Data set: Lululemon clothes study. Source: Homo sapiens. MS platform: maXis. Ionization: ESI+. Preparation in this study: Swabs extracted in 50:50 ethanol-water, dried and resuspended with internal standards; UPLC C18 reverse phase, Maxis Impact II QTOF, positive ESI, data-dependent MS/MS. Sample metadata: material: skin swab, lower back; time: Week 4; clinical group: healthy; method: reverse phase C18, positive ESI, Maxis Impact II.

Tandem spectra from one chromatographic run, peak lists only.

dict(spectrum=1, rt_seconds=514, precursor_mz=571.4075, msms=[(173.1521,999),(115.1099,765),(233.1759,620),(175.1369,596),(214.1606,491),(117.0901,435),(173.1346,395),(231.1970,330),(140.0683,322),(554.4260,322)])

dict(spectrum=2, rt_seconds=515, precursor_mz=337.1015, msms=[(337.1036,999),(100.0716,113),(111.1184,99),(251.2323,79),(190.9019,75),(319.1429,72),(321.3240,62),(277.1091,51),(335.1490,48)])

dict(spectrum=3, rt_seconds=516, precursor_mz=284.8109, msms=[(283.1219,999),(99.0463,856),(184.8803,785),(95.0871,690),(216.8970,666),(113.0624,618),(240.9145,618),(217.8836,571),(261.8857,571),(113.0412,547)])

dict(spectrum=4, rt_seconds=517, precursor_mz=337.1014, msms=[(337.1041,999),(129.1149,107),(270.9751,97),(320.7686,97),(168.0759,90),(324.8045,80),(335.1759,67),(123.1149,43),(275.8155,23)])

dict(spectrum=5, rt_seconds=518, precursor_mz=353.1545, msms=[(351.2161,999),(297.1072,660),(103.0684,620),(334.8305,400)])

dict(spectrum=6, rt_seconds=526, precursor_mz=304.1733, msms=[(113.0586,999),(279.9081,408),(114.0642,283),(287.1403,266),(233.9035,258),(219.2116,241),(115.0554,233),(164.9020,233),(215.8866,208),(261.8958,208)])

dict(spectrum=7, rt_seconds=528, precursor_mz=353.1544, msms=[(353.1566,999),(155.1044,314),(351.2173,296),(295.1537,176)])

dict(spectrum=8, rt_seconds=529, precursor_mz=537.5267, msms=[(537.5317,999),(282.2811,909),(299.3044,426),(282.2289,418),(283.2760,410),(281.2963,377),(284.2878,352),(496.9967,229),(255.2484,221),(300.3115,205)])

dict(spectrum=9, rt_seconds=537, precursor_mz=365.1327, msms=[(365.1376,999),(301.8833,241),(163.9088,233),(350.3572,181),(363.3012,181),(171.0968,172),(301.1294,172),(191.1775,164),(363.2307,164),(149.0264,155)])

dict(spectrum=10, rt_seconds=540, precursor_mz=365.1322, msms=[(365.1366,999),(117.0937,153),(268.0616,153),(363.1838,140),(225.1157,118),(74.9414,113),(363.2711,100),(251.1161,79),(363.2179,74),(349.1656,61)])

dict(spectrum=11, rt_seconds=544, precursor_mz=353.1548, msms=[(353.1553,999),(139.1005,223),(151.0309,178),(333.2080,146),(332.8155,140),(334.2048,134),(284.8227,89),(351.1988,70),(171.9464,38)])

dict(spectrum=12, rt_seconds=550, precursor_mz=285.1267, msms=[(285.1307,999),(215.8835,268),(113.0645,259),(263.9072,250),(230.8826,176),(279.8743,176),(257.8953,130),(77.9305,55)])
